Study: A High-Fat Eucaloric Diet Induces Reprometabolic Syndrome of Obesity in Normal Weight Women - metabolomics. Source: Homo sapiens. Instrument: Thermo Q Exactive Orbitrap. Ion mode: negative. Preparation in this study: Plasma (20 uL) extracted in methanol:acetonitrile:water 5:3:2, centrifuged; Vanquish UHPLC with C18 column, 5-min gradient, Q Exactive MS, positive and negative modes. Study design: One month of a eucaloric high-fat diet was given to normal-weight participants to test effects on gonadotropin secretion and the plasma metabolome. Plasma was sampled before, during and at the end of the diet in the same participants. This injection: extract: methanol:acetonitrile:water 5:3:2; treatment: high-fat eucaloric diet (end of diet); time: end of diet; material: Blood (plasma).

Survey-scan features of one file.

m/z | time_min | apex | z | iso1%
83.024 | 0.16 | 1.7e6 | - | -
83.024 | 0.24 | 1.6e6 | - | -
94.979 | 0.25 | 3.9e6 | - | -
83.024 | 0.25 | 2.6e6 | - | -
172.957 | 0.25 | 2.0e6 | - | -
97.039 | 0.25 | 5.4e5 | - | -
116.927 | 0.30 | 7.1e6 | - | -
117.927 | 0.30 | 8.4e5 | - | -
94.979 | 0.39 | 3.4e6 | - | -
697.011 | 0.47 | 1.9e6 | 1 | 48
380.999 | 0.47 | 5.3e5 | 1 | 10
348.001 | 0.48 | 4.7e7 | - | -
173.496 | 0.48 | 2.4e7 | - | -
344.006 | 0.48 | 8.4e6 | 1 | 6
696.013 | 0.48 | 1.5e6 | - | -
695.014 | 0.48 | 7.5e5 | - | -
303.003 | 0.48 | 4.9e5 | - | -
347.003 | 0.48 | 3.8e7 | - | -
348.998 | 0.48 | 1.4e7 | 1 | 13
171.498 | 0.48 | 8.2e6 | 1 | 2
96.959 | 0.48 | 3.3e6 | - | -
342.998 | 0.48 | 1.3e6 | - | -
302.006 | 0.48 | 1.2e6 | - | -
172.000 | 0.48 | 8.2e5 | 2 | 22
678.041 | 0.49 | 1.0e6 | - | -
513.021 | 0.49 | 5.4e5 | 2 | 59
512.522 | 0.49 | 4.9e5 | - | -
338.017 | 0.49 | 6.6e5 | 2 | 42
503.537 | 0.49 | 5.1e5 | - | -
329.532 | 0.50 | 2.2e6 | - | -
164.011 | 0.51 | 4.6e8 | 2 | 11
329.031 | 0.51 | 7.8e7 | 1 | 9
172.997 | 0.51 | 4.8e7 | - | -
145.037 | 0.51 | 3.0e7 | 1 | 2
173.995 | 0.51 | 1.8e7 | 2 | 10
166.007 | 0.51 | 9.7e6 | 2 | 13
123.042 | 0.51 | 8.5e6 | - | -
261.073 | 0.51 | 7.0e6 | 1 | 9
659.069 | 0.51 | 4.4e6 | 1 | 31
173.499 | 0.51 | 3.9e6 | - | -
165.009 | 0.51 | 3.0e6 | 2 | 18
174.994 | 0.51 | 2.6e6 | 2 | 11
164.509 | 0.51 | 2.6e6 | - | -
289.068 | 0.51 | 2.5e6 | 1 | 13
284.033 | 0.51 | 2.5e6 | 1 | 9
621.122 | 0.51 | 2.4e6 | 1 | 18
494.050 | 0.51 | 2.2e6 | 2 | 30
677.041 | 0.51 | 2.1e6 | - | -
201.088 | 0.51 | 2.0e6 | 1 | 7
143.081 | 0.51 | 1.9e6 | 1 | 6
258.016 | 0.51 | 1.8e6 | 1 | 9
426.997 | 0.51 | 1.8e6 | - | -
114.055 | 0.51 | 1.5e6 | 1 | 6
333.024 | 0.51 | 1.4e6 | 1 | 10
158.105 | 0.51 | 1.4e6 | - | -
346.994 | 0.51 | 1.4e6 | - | -
503.036 | 0.51 | 1.2e6 | 1 | 48
187.072 | 0.51 | 9.7e5 | - | -
352.997 | 0.51 | 9.6e5 | - | -
168.006 | 0.51 | 9.2e5 | - | -
272.065 | 0.51 | 9.2e5 | - | -
183.516 | 0.51 | 8.8e5 | - | -
636.086 | 0.51 | 8.6e5 | 1 | 29
351.998 | 0.51 | 8.3e5 | - | -
289.996 | 0.51 | 8.0e5 | - | -
175.993 | 0.51 | 7.8e5 | - | -
639.094 | 0.51 | 7.6e5 | - | -
679.038 | 0.51 | 7.6e5 | 1 | 26
86.023 | 0.51 | 7.0e5 | - | -
157.097 | 0.51 | 7.0e5 | - | -
202.095 | 0.51 | 5.7e5 | - | -
327.015 | 0.51 | 5.2e5 | - | -
158.045 | 0.51 | 5.1e5 | - | -
171.000 | 0.51 | 5.1e5 | - | -
668.055 | 0.51 | 5.0e5 | 2 | 76
291.084 | 0.52 | 1.4e8 | 1 | 11
96.959 | 0.52 | 2.1e7 | - | -
156.022 | 0.52 | 1.8e7 | 2 | 14
191.019 | 0.52 | 1.0e7 | 1 | 7
389.051 | 0.52 | 5.3e6 | 1 | 11
145.539 | 0.52 | 3.4e6 | - | -
233.078 | 0.52 | 3.2e6 | 1 | 10
215.067 | 0.52 | 2.6e6 | - | -
157.021 | 0.52 | 2.5e6 | 2 | 14
112.936 | 0.52 | 2.2e6 | - | -
319.008 | 0.52 | 2.0e6 | 1 | 9
353.011 | 0.52 | 1.2e6 | 1 | 12
98.954 | 0.52 | 1.1e6 | - | -
87.007 | 0.52 | 9.6e5 | - | -
123.544 | 0.52 | 9.3e5 | - | -
116.034 | 0.52 | 8.5e5 | - | -
176.001 | 0.52 | 6.2e5 | - | -
313.053 | 0.52 | 8.6e6 | 1 | 16
96.968 | 0.54 | 2.0e7 | - | -
144.869 | 0.54 | 1.1e6 | - | -
146.866 | 0.54 | 1.0e6 | - | -
130.956 | 0.54 | 1.0e6 | - | -
72.942 | 0.54 | 7.4e5 | - | -
427.008 | 0.54 | 1.7e6 | 1 | 11
89.023 | 0.55 | 5.6e6 | - | -
78.958 | 0.55 | 1.7e6 | - | -
343.995 | 0.56 | 1.3e8 | 1 | 12
96.968 | 0.56 | 1.9e7 | - | -
379.972 | 0.56 | 9.8e6 | 1 | 11
342.000 | 0.56 | 8.7e6 | 1 | 8
132.945 | 0.56 | 5.8e6 | - | -
146.045 | 0.56 | 4.5e6 | 1 | 5
132.029 | 0.56 | 2.9e6 | 1 | 5
134.942 | 0.56 | 2.0e6 | - | -
359.990 | 0.56 | 1.2e6 | 1 | 13
203.067 | 0.56 | 1.0e6 | 1 | 9
80.973 | 0.56 | 9.4e5 | - | -
199.969 | 0.56 | 7.5e5 | 1 | 22
365.004 | 0.56 | 6.9e5 | 1 | 13
274.105 | 0.56 | 6.5e5 | 1 | 11
301.983 | 0.56 | 6.5e5 | - | -
377.977 | 0.56 | 6.4e5 | 1 | 11
477.950 | 0.56 | 6.3e5 | 1 | 16
303.980 | 0.56 | 4.7e5 | - | -
87.007 | 0.56 | 4.8e6 | - | -
195.976 | 0.56 | 2.2e6 | - | -
70.945 | 0.56 | 1.7e6 | - | -
193.979 | 0.56 | 1.6e6 | - | -
87.971 | 0.56 | 1.3e6 | - | -
72.942 | 0.56 | 1.2e6 | - | -
89.968 | 0.56 | 8.7e5 | - | -
248.979 | 0.56 | 5.4e5 | - | -
78.917 | 0.56 | 4.7e5 | - | -
128.034 | 0.57 | 4.1e6 | 1 | 5
142.972 | 0.57 | 2.2e6 | - | -
140.975 | 0.57 | 2.1e6 | - | -
197.807 | 0.57 | 1.1e6 | - | -
197.973 | 0.57 | 1.1e6 | - | -
195.810 | 0.57 | 9.2e5 | - | -
162.838 | 0.57 | 8.7e5 | - | -
160.841 | 0.57 | 8.3e5 | - | -
144.969 | 0.57 | 6.3e5 | - | -
199.805 | 0.57 | 5.9e5 | - | -
125.945 | 0.57 | 4.8e5 | - | -
89.023 | 0.57 | 2.7e7 | - | -
87.007 | 0.58 | 8.7e6 | 1 | 3
103.039 | 0.58 | 5.6e6 | 1 | 4
153.868 | 0.58 | 2.4e6 | - | -
183.015 | 0.58 | 2.3e6 | 1 | 5
155.865 | 0.58 | 1.7e6 | - | -
92.927 | 0.58 | 1.5e6 | - | -
94.924 | 0.58 | 1.1e6 | - | -
162.842 | 0.58 | 7.3e5 | - | -
289.996 | 0.58 | 6.6e5 | - | -
164.839 | 0.58 | 6.4e5 | - | -
154.927 | 0.58 | 5.5e5 | - | -
172.842 | 0.58 | 4.9e5 | - | -
130.888 | 0.58 | 4.9e5 | - | -
128.891 | 0.58 | 4.7e5 | - | -
202.997 | 0.59 | 6.2e5 | - | -
163.839 | 0.59 | 5.6e5 | - | -
437.931 | 0.59 | 4.9e5 | 1 | 20
165.837 | 0.59 | 4.9e5 | - | -
167.020 | 0.59 | 3.1e7 | 1 | 5
243.968 | 0.59 | 2.5e6 | - | -
335.050 | 0.59 | 1.0e6 | - | -
296.038 | 0.59 | 5.0e5 | 1 | 11
168.018 | 0.59 | 4.7e5 | - | -
89.023 | 0.60 | 1.2e8 | 1 | 0
134.893 | 0.60 | 1.3e7 | - | -
83.024 | 0.60 | 4.2e6 | 1 | 3
136.891 | 0.60 | 3.9e6 | - | -
90.026 | 0.60 | 3.9e6 | 1 | 9
135.894 | 0.60 | 1.4e6 | - | -
98.023 | 0.60 | 1.4e6 | 1 | 4
171.946 | 0.60 | 1.3e6 | - | -
175.072 | 0.60 | 1.2e6 | 1 | 7
141.016 | 0.60 | 9.2e5 | - | -
68.013 | 0.60 | 8.8e5 | 1 | 4
109.039 | 0.60 | 7.7e5 | 1 | 7
72.992 | 0.60 | 7.3e5 | - | -
115.050 | 0.60 | 7.1e5 | - | -
85.003 | 0.60 | 6.3e5 | - | -
132.899 | 0.60 | 6.2e5 | - | -
146.982 | 0.60 | 5.1e5 | - | -
137.891 | 0.60 | 4.9e5 | - | -
150.889 | 0.60 | 4.7e5 | - | -
197.031 | 0.60 | 7.2e6 | 1 | 7
115.039 | 0.60 | 4.9e6 | 1 | 5
94.979 | 0.60 | 2.1e6 | - | -
117.054 | 0.60 | 2.0e6 | 1 | 5
338.118 | 0.60 | 6.2e5 | - | -
239.017 | 0.61 | 1.1e6 | - | -
161.986 | 0.61 | 4.9e5 | - | -
145.061 | 0.63 | 2.7e7 | 1 | 0
124.006 | 0.63 | 4.8e6 | 1 | 2
131.045 | 0.63 | 2.5e6 | 1 | 4
88.039 | 0.63 | 2.0e6 | 1 | 7
71.012 | 0.63 | 7.4e5 | - | -
104.034 | 0.64 | 2.8e6 | 1 | 3
74.023 | 0.64 | 2.4e6 | 1 | 2
146.064 | 0.64 | 1.9e6 | 1 | 2
127.050 | 0.64 | 1.4e6 | 1 | 6
129.054 | 0.64 | 9.9e6 | 1 | 6
325.126 | 0.64 | 7.5e6 | 1 | 12
118.050 | 0.64 | 6.1e6 | 1 | 5
174.088 | 0.64 | 2.2e6 | 1 | 6
284.099 | 0.64 | 1.1e6 | 1 | 10
268.104 | 0.64 | 1.1e6 | 1 | 14
131.081 | 0.64 | 8.5e5 | - | -
254.088 | 0.64 | 5.1e5 | - | -
311.110 | 0.64 | 4.9e5 | 1 | 12
179.055 | 0.65 | 3.4e7 | 1 | 7
89.023 | 0.65 | 1.7e7 | - | -
215.032 | 0.65 | 1.2e7 | 1 | 7
225.061 | 0.65 | 6.2e6 | 1 | 8
119.034 | 0.65 | 5.1e6 | 1 | 5
161.045 | 0.65 | 4.8e6 | 1 | 7
113.023 | 0.65 | 4.6e6 | 1 | 6
101.023 | 0.65 | 4.3e6 | 1 | 4
239.077 | 0.65 | 4.0e6 | 1 | 9
359.120 | 0.65 | 3.7e6 | 1 | 12
71.012 | 0.65 | 3.6e6 | 1 | 3
143.034 | 0.65 | 2.9e6 | 1 | 7
298.115 | 0.65 | 2.5e6 | 1 | 13
131.034 | 0.65 | 1.3e6 | 1 | 5
277.033 | 0.65 | 1.0e6 | 1 | 6
177.040 | 0.65 | 9.9e5 | 1 | 6
149.044 | 0.65 | 8.6e5 | 1 | 7
354.152 | 0.65 | 6.3e5 | 1 | 11
85.028 | 0.65 | 4.9e5 | - | -
358.115 | 0.65 | 4.7e5 | - | -
178.050 | 0.66 | 3.4e6 | - | -
188.986 | 0.66 | 1.6e6 | - | -
294.120 | 0.66 | 1.2e6 | 1 | 14
310.126 | 0.66 | 8.1e5 | - | -
130.061 | 0.66 | 7.5e5 | - | -
114.055 | 0.67 | 1.1e7 | 1 | 5
163.060 | 0.67 | 1.6e6 | 1 | 6
223.082 | 0.67 | 1.5e6 | 1 | 8
209.066 | 0.67 | 6.6e5 | - | -
116.070 | 0.68 | 1.9e7 | 1 | 6
180.066 | 0.68 | 8.1e6 | 1 | 10
112.050 | 0.68 | 3.4e6 | 1 | 5
148.043 | 0.68 | 1.4e6 | - | -
172.991 | 0.68 | 1.1e6 | - | -
128.070 | 0.68 | 8.3e5 | - | -
296.135 | 0.68 | 7.0e5 | - | -
187.006 | 0.68 | 7.0e5 | - | -
212.002 | 0.68 | 6.5e5 | - | -
75.007 | 0.68 | 8.7e5 | - | -
130.086 | 0.69 | 5.7e6 | 1 | 6
94.979 | 0.69 | 3.1e6 | - | -
285.990 | 0.69 | 2.8e6 | - | -
154.061 | 0.69 | 2.5e6 | 1 | 7
286.998 | 0.69 | 1.4e6 | 1 | 8
115.075 | 0.69 | 4.9e5 | 1 | 7
96.968 | 0.70 | 1.3e6 | - | -
134.893 | 0.75 | 1.6e6 | - | -
83.024 | 0.75 | 1.4e6 | - | -
94.979 | 0.77 | 3.2e6 | - | -
194.905 | 0.78 | 1.3e6 | - | -
89.023 | 0.79 | 1.2e6 | - | -
134.893 | 0.83 | 1.8e6 | - | -
172.957 | 0.83 | 1.6e6 | - | -
117.927 | 0.83 | 8.3e5 | - | -
94.979 | 0.83 | 4.2e6 | - | -
155.001 | 0.83 | 1.4e6 | - | -
116.927 | 1.08 | 8.5e6 | - | -
83.024 | 1.08 | 2.9e6 | - | -
172.957 | 1.08 | 2.1e6 | - | -
134.893 | 1.08 | 1.3e6 | - | -
117.927 | 1.08 | 9.5e5 | - | -
94.979 | 1.09 | 3.0e6 | - | -
164.071 | 1.12 | 1.3e6 | 1 | 9
187.006 | 1.22 | 6.2e5 | 1 | 8
94.979 | 1.25 | 4.4e6 | - | -
140.985 | 1.25 | 6.9e5 | - | -
172.957 | 1.37 | 1.8e6 | - | -
112.984 | 1.41 | 2.0e6 | - | -
134.972 | 1.41 | 6.3e5 | - | -
84.989 | 1.41 | 5.2e5 | - | -
162.967 | 1.42 | 1.0e6 | - | -
112.984 | 1.43 | 3.9e6 | - | -
218.950 | 1.43 | 5.8e5 | 1 | 4
84.989 | 1.44 | 6.1e5 | - | -
112.984 | 1.46 | 5.8e6 | - | -
83.024 | 1.52 | 1.8e6 | - | -
194.988 | 1.52 | 9.2e5 | - | -
262.976 | 1.52 | 8.8e5 | - | -
344.980 | 1.52 | 8.6e5 | 1 | 7
426.983 | 1.52 | 5.9e5 | 1 | 12
508.986 | 1.52 | 5.3e5 | - | -
99.005 | 1.55 | 7.7e5 | - | -
128.003 | 1.55 | 6.0e5 | - | -
523.001 | 1.55 | 8.9e5 | 1 | 13
619.020 | 1.55 | 6.0e5 | 1 | 17
605.005 | 1.55 | 5.4e5 | 1 | 15
455.014 | 1.57 | 1.7e6 | 1 | 12
469.029 | 1.57 | 1.3e6 | 1 | 15
440.998 | 1.57 | 1.1e6 | - | -
537.017 | 1.57 | 1.0e6 | 1 | 15
551.033 | 1.57 | 7.3e5 | 1 | 15
141.016 | 1.59 | 4.8e7 | 1 | 4
127.000 | 1.59 | 2.1e7 | 1 | 3
223.020 | 1.59 | 5.4e6 | 1 | 6
305.023 | 1.59 | 5.3e6 | 1 | 8
291.008 | 1.59 | 4.6e6 | 1 | 7
373.011 | 1.59 | 3.3e6 | 1 | 9
209.004 | 1.59 | 3.2e6 | 1 | 5
387.027 | 1.59 | 2.9e6 | 1 | 11
276.992 | 1.59 | 2.1e6 | - | -
358.995 | 1.59 | 2.0e6 | 1 | 9
470.988 | 1.59 | 6.9e5 | 1 | 12
181.009 | 1.59 | 6.0e5 | - | -
552.991 | 1.59 | 5.1e5 | - | -
320.997 | 1.61 | 9.7e5 | 1 | 9
388.985 | 1.61 | 8.7e5 | 1 | 10
485.004 | 1.61 | 5.3e5 | - | -
403.000 | 1.61 | 7.8e5 | 1 | 11
142.019 | 1.62 | 1.5e6 | - | -
374.969 | 1.63 | 6.2e5 | - | -
83.024 | 1.65 | 2.3e6 | - | -
306.982 | 1.65 | 8.9e5 | - | -
292.966 | 1.65 | 7.0e5 | 1 | 5
112.984 | 1.66 | 6.3e6 | 1 | 2
156.990 | 1.66 | 2.9e6 | 1 | 4
142.974 | 1.68 | 2.1e6 | 1 | 3
128.958 | 1.68 | 2.4e6 | 1 | 2
94.979 | 1.70 | 1.9e6 | - | -
239.093 | 1.71 | 7.5e5 | 1 | 11
113.034 | 1.71 | 5.4e5 | 1 | 5
94.979 | 1.73 | 2.9e6 | - | -
224.062 | 1.73 | 2.1e6 | 2 | 20
199.007 | 1.73 | 1.0e6 | - | -
68.013 | 1.73 | 7.2e5 | 1 | 4
238.077 | 1.73 | 6.7e5 | - | -
115.050 | 1.73 | 6.1e5 | 1 | 4
221.082 | 1.73 | 6.1e5 | - | -
203.082 | 1.74 | 7.2e6 | 1 | 11
157.086 | 1.74 | 1.1e6 | - | -
271.070 | 1.74 | 5.2e5 | 1 | 13
173.118 | 1.75 | 5.2e5 | - | -
193.099 | 1.75 | 4.8e5 | - | -
179.057 | 1.76 | 1.7e6 | 1 | 8
173.104 | 1.76 | 9.3e5 | 1 | 7
254.623 | 1.76 | 6.9e5 | 2 | 27
109.039 | 1.77 | 1.2e6 | - | -
129.091 | 1.77 | 7.1e5 | 1 | 8
187.133 | 1.77 | 7.2e5 | 1 | 10
185.118 | 1.77 | 5.4e5 | 1 | 9
242.176 | 1.78 | 1.7e6 | 1 | 15
367.159 | 1.78 | 2.7e6 | 1 | 20
369.175 | 1.79 | 7.9e5 | 1 | 24
165.091 | 1.79 | 6.3e5 | 1 | 11
172.957 | 1.80 | 1.6e6 | - | -
162.967 | 1.80 | 1.4e6 | - | -
84.989 | 1.80 | 7.1e5 | - | -
134.972 | 1.80 | 6.6e5 | - | -
449.151 | 1.81 | 9.4e5 | 1 | 21
448.307 | 1.81 | 8.1e5 | 1 | 31
94.979 | 1.81 | 3.9e6 | - | -
106.040 | 1.81 | 3.1e6 | - | -
155.001 | 1.81 | 1.6e6 | - | -
140.985 | 1.81 | 1.1e6 | - | -
86.023 | 1.81 | 6.8e5 | - | -
175.079 | 1.82 | 4.9e5 | 1 | 10
171.138 | 1.82 | 4.7e5 | 1 | 12
194.905 | 1.84 | 1.2e6 | - | -
363.061 | 1.85 | 1.2e6 | 1 | 18
377.077 | 1.85 | 6.4e5 | 1 | 19
299.045 | 1.85 | 9.7e6 | - | -
242.176 | 1.85 | 1.9e6 | 1 | 15
301.041 | 1.86 | 1.0e6 | 1 | 9
76.969 | 1.86 | 7.7e5 | - | -
261.060 | 1.86 | 9.1e5 | - | -
116.927 | 1.87 | 2.2e7 | - | -
240.077 | 1.87 | 8.6e6 | 1 | 20
121.028 | 1.87 | 3.0e6 | 1 | 8
307.065 | 1.87 | 2.3e6 | 1 | 8
377.022 | 1.87 | 1.6e6 | 1 | 23
300.044 | 1.87 | 1.3e6 | 1 | 13
267.073 | 1.87 | 1.1e6 | - | -
345.050 | 1.87 | 9.3e5 | - | -
321.081 | 1.87 | 9.0e5 | 1 | 13
367.032 | 1.87 | 8.5e5 | 1 | 20
359.066 | 1.87 | 7.7e5 | 1 | 22
503.109 | 1.87 | 6.5e5 | 1 | 35
239.078 | 1.87 | 1.2e8 | 1 | 3
285.083 | 1.87 | 7.2e7 | 1 | 9
299.099 | 1.87 | 5.9e7 | 1 | 10
443.142 | 1.87 | 6.6e6 | 1 | 28
265.148 | 1.87 | 4.7e6 | 1 | 13
275.055 | 1.87 | 4.1e6 | 1 | 4
221.067 | 1.87 | 3.0e6 | 1 | 5
297.153 | 1.87 | 1.9e6 | 1 | 15
146.024 | 1.87 | 1.6e6 | 1 | 9
339.003 | 1.87 | 9.3e5 | - | -
76.969 | 1.87 | 8.8e5 | - | -
277.185 | 1.87 | 8.1e5 | 1 | 15
115.075 | 1.87 | 6.4e5 | - | -
302.074 | 1.88 | 9.8e5 | - | -
249.023 | 1.89 | 7.1e5 | - | -
116.927 | 1.89 | 2.0e7 | - | -
165.040 | 1.90 | 1.3e6 | - | -
